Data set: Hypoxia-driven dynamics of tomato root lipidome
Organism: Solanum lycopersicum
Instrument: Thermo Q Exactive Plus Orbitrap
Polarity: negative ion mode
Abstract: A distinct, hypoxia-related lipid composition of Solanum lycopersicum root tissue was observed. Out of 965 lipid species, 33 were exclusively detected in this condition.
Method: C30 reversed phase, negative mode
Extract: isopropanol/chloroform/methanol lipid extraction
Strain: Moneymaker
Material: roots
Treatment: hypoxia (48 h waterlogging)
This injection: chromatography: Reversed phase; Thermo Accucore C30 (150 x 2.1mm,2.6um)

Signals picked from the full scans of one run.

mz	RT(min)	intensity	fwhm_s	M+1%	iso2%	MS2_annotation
132.9222	14.35	2.5e6	27	-	-
100.9322	14.35	1.7e6	10	-	-
797.6047	14.38	1.3e6	13	44	11
116.9195	14.42	7.9e5	20	8	16
721.5028	14.50	1.4e6	17	49	11	PG 32:0, C38H75O10P [M-H]-
714.5083	14.60	3.6e7	14	43	11	PE 34:2, C39H74NO8P [M-H]-
747.5186	14.64	9.0e5	12	45	13	PG 34:1, C40H77O10P [M-H]-
740.5242	14.75	3.4e6	12	47	13	PE 36:3, C41H76NO8P [M-H]-
816.5764	14.76	8.2e6	13	48	14	PC 35:2, C43H82NO8P [M+HCOO]-
861.5502	14.82	8.0e5	12	51	16	PI 36:2, C45H83O13P [M-H]-
828.5766	14.86	1.4e6	13	51	15
975.6265	14.87	7.1e5	9	57	22
100.9322	14.89	1.1e6	8	-	-
849.5502	14.94	6.3e5	11	53	16	PI 35:1, C44H83O13P [M-H]-
842.5920	14.96	1.9e6	13	53	17
709.5523	15.04	2.8e6	12	41	9
117.9350	15.06	6.1e5	10	-	-
786.5296	15.06	6.0e5	14	49	14	PS 36:2, C42H78NO10P [M-H]-
766.5397	15.12	6.1e5	10	54	12
112.9842	15.17	2.6e7	62	2	-
158.9745	15.20	1.4e7	37	3	3
115.9194	15.20	1.1e7	38	0	7
144.9224	15.20	6.7e6	36	1	1
132.9222	15.20	3.8e6	20	-	-
100.9322	15.20	2.9e6	23	-	-
159.9746	15.20	1.5e6	37	11	1
735.5189	15.20	1.4e6	13	45	11	PG 33:0, C39H77O10P [M-H]-
116.9196	15.20	1.3e6	35	7	16
145.9225	15.20	8.2e5	22	10	-
212.9104	15.20	8.0e5	34	-	-
156.9800	15.20	7.7e5	35	4	11
728.5240	15.36	1.3e7	13	44	11	PE 35:2, C40H76NO8P [M-H]-
740.5242	15.42	2.3e6	9	42	12	PE 36:3, C41H76NO8P [M-H]-
132.9222	15.45	2.9e6	17	-	-
117.9350	15.45	6.0e5	10	-	-
754.5399	15.53	7.6e5	11	45	13	PE 37:3, C42H78NO8P [M-H]-
411.3847	15.53	6.8e5	12	28	4
799.5585	15.53	5.9e5	11	51	16
804.5765	15.63	7.3e6	11	48	13
100.9322	15.77	1.2e6	19	-	-
433.3689	15.85	9.3e5	14	31	4	C28H49O3-
830.5922	15.87	5.4e6	13	51	14	PC 36:2, C44H84NO8P [M+HCOO]-
100.9322	15.91	1.4e6	5	-	-
113.9875	16.01	5.9e5	24	-	-
116.9195	16.03	1.5e6	14	8	15
156.9800	16.03	6.9e5	17	4	14
158.9744	16.06	1.3e7	17	3	3
115.9193	16.06	1.2e7	16	-	-
144.9223	16.06	7.6e6	16	1	1
116.9271	16.06	7.5e6	17	-	-
132.9222	16.06	4.3e6	17	-	-
100.9322	16.06	2.9e6	15	-	-
212.9103	16.06	1.2e6	13	-	-
117.9350	16.06	9.9e5	14	-	-
117.9273	16.06	8.7e5	17	8	9
145.9225	16.06	8.5e5	17	12	-
113.9249	16.06	6.0e5	16	-	-
716.5238	16.22	3.1e6	13	44	11	PE 34:1, C39H76NO8P [M-H]-
830.5919	16.27	5.9e6	12	49	14	PC 36:2, C44H84NO8P [M+HCOO]-
584.5260	16.33	7.7e5	11	42	8
116.9195	16.38	6.3e5	10	-	-
818.5921	16.43	3.3e6	12	46	13
100.9322	16.43	1.3e6	9	-	-
742.5397	16.46	1.1e6	13	48	11
116.9271	16.58	7.1e6	31	-	-
116.9198	16.58	1.2e6	8	-	-
258.9008	16.63	7.5e5	16	-	-
844.6074	16.66	6.7e5	13	42	14	PC 37:2, C45H86NO8P [M+HCOO]-
112.9842	16.74	2.9e7	97	2	-
742.5395	16.87	7.9e6	13	45	12
116.9195	17.01	1.4e6	29	-	-
730.5397	17.03	1.7e6	10	43	12	PE 35:1, C40H78NO8P [M-H]-
100.9322	17.09	3.0e6	45	-	-
814.5607	17.36	1.3e6	13	49	15	PS 38:2, C44H82NO10P [M-H]-
100.9322	17.38	3.3e6	18	-	-
113.9875	17.49	6.8e5	24	-	-
258.9008	17.57	9.1e5	40	-	-
100.9322	17.73	3.4e6	16	-	-
768.5551	17.78	1.4e6	10	45	12	PE 38:3, C43H80NO8P [M-H]-
832.6077	17.97	2.4e6	11	47	13
134.8934	18.16	1.0e6	19	-	-
937.5336	18.18	1.1e6	6	82	40
860.6470	18.26	1.1e6	19	55	18	C47H90NO12-
840.5761	18.32	5.7e5	18	52	-	PS 40:3, C46H84NO10P [M-H]-
115.9193	18.50	1.6e7	175	-	-
144.9223	18.50	1.1e7	175	1	-
116.9271	18.50	1.0e7	236	-	-
132.9222	18.50	5.5e6	241	0	-
100.9322	18.50	4.2e6	61	-	-
212.9103	18.50	2.1e6	140	-	-
116.9195	18.50	1.9e6	45	-	-
117.9350	18.50	1.3e6	175	-	-
145.9225	18.50	1.3e6	120	-	-
117.9273	18.50	1.2e6	174	-	-
258.9007	18.50	1.1e6	16	-	-
156.9800	18.50	8.4e5	267	-	-
113.9249	18.50	7.9e5	175	-	-
133.9223	18.50	6.5e5	165	-	-
200.8582	18.50	6.2e5	16	-	-
101.9323	18.50	5.7e5	39	6	-
744.5553	18.56	7.9e5	10	44	11
858.6231	18.64	1.4e6	13	48	15	PC 38:2, C46H88NO8P [M+HCOO]-
116.9196	18.87	1.8e6	32	-	-
258.9007	18.95	9.4e5	31	-	-
134.8934	19.01	7.4e5	51	-	-
159.9746	19.06	1.8e6	175	-	-
158.9744	19.09	1.6e7	267	-	-
100.9322	19.09	3.3e6	10	-	-
113.9875	19.09	6.5e5	107	-	-
842.6364	19.12	9.1e5	11	45	16	C47H88NO11-
770.5707	19.25	4.6e6	11	48	13
116.9199	19.28	1.1e6	11	-	-
100.9322	19.38	3.8e6	32	-	-
118.9228	19.38	7.2e5	132	-	-
766.5816	19.57	9.4e5	10	48	11
698.5944	19.57	7.5e5	10	50	13	C41H80NO7-
812.5716	19.57	6.0e5	10	52	23
842.5918	19.68	2.2e6	15	44	15	PS 40:2, C46H86NO10P [M-H]-
112.9842	19.84	3.0e7	159	-	-
100.9321	19.95	2.8e6	8	-	-
113.9875	20.08	6.9e5	61	-	-
796.5864	20.16	2.2e6	11	50	13	PE 40:3, C45H84NO8P [M-H]-
100.9322	20.24	2.9e6	21	-	-
116.9195	20.32	1.4e6	11	-	-
784.5864	20.40	1.9e6	10	48	13	PE 39:2, C44H84NO8P [M-H]-
682.5993	20.48	2.5e6	8	43	10
750.5867	20.48	1.6e6	10	48	12
116.9196	20.48	1.5e6	24	-	-
796.5768	20.48	9.8e5	8	46	17
100.9322	20.59	3.2e6	19	-	-
888.6784	20.59	1.4e6	18	56	19	C49H94NO12-
856.6074	20.83	1.0e6	13	55	15	C47H88NO10P [M-H]-
113.9875	20.89	7.3e5	40	-	-
886.6544	20.94	2.0e6	11	55	17	PC 40:2, C48H92NO8P [M+HCOO]-
116.9195	21.05	1.1e6	6	-	-
100.9322	21.15	2.9e6	21	-	-
116.9195	21.21	1.4e6	24	-	-
117.9273	21.21	8.5e5	34	9	-
810.6018	21.29	1.1e6	11	51	14	C46H86NO8P [M-H]-
870.6678	21.45	1.2e6	10	49	15	C49H92NO11-
798.6020	21.56	6.5e6	11	50	14	PE 40:2, C45H86NO8P [M-H]-
696.6150	21.68	7.3e5	9	55	13
764.6023	21.68	7.3e5	9	49	13
212.9103	21.74	1.3e6	26	-	-
116.9195	21.74	1.2e6	16	-	-
100.9322	21.76	2.6e6	31	-	-
226.9781	21.76	6.6e5	21	5	-
118.9228	21.76	5.8e5	26	-	-
116.9198	21.82	1.0e6	11	-	-
113.9875	21.82	7.4e5	83	-	-
870.6231	21.93	1.0e6	13	52	17	C48H90NO10P [M-H]-
726.6256	21.95	1.4e6	10	45	13	C43H84NO7-
794.6130	21.95	9.8e5	10	49	14
840.6027	21.95	6.0e5	10	59	22
900.6700	22.06	8.2e5	11	58	16	PC 41:2, C49H94NO8P [M+HCOO]-
881.6514	22.14	6.2e5	11	59	21
116.9195	22.22	8.4e5	17	-	-
116.9195	22.32	1.1e6	10	-	-
117.9273	22.32	7.7e5	28	-	-
824.6177	22.43	1.9e6	10	53	15	PE 42:3, C47H88NO8P [M-H]-
116.9197	22.43	9.3e5	8	-	-
116.9195	22.64	5.9e5	10	-	-
812.6177	22.66	4.5e6	9	52	14	PE 41:2, C46H88NO8P [M-H]-
116.9195	22.77	1.1e6	11	-	-
116.9271	22.80	6.1e6	14	-	-
778.6181	22.83	1.4e6	10	48	13
824.6081	22.83	6.9e5	10	65	21
710.6307	22.85	3.3e6	8	48	11	C43H84NO6-
339.2330	22.96	1.8e6	151	26	-
369.2184	23.01	2.0e6	360	-	-	C22H29N2O3-
212.9103	23.01	1.1e6	26	-	-
226.9781	23.04	5.9e5	24	-	-
112.9842	23.07	3.3e7	205	2	-
914.6858	23.16	1.5e6	11	58	18	PC 42:2, C50H96NO8P [M+HCOO]-
116.9195	23.33	1.1e6	25	-	-
116.9271	23.44	6.2e6	20	-	-
117.9350	23.44	8.2e5	19	-	-
857.6514	23.58	2.8e6	8	59	18
831.6361	23.69	1.1e6	8	53	17
826.6333	23.74	7.0e6	8	52	14	PE 42:2, C47H90NO8P [M-H]-
712.6464	23.79	6.5e5	8	45	11	C43H86NO6-
115.9193	23.90	7.7e6	24	-	-
116.9272	23.90	5.2e6	24	-	-
159.9746	23.90	1.1e6	25	9	-
116.9195	23.90	9.0e5	24	7	-
158.9745	23.93	9.1e6	25	3	3
369.2184	23.93	2.0e6	27	23	-
100.9322	23.93	2.0e6	22	-	-
339.2330	23.93	1.8e6	27	26	3
724.6464	23.93	7.0e5	10	49	15	C44H86NO6-
144.9223	23.95	4.8e6	24	1	-
113.9875	23.95	7.0e5	21	-	-
145.9225	23.95	5.9e5	24	-	-
132.9222	24.04	2.6e6	24	-	-
212.9104	24.04	1.1e6	19	-	-
226.9781	24.04	8.1e5	19	4	-
117.9350	24.04	7.2e5	19	-	-
117.9273	24.04	6.1e5	24	10	7
112.9842	24.06	3.3e7	29	-	-
871.6672	24.21	1.1e6	7	56	18
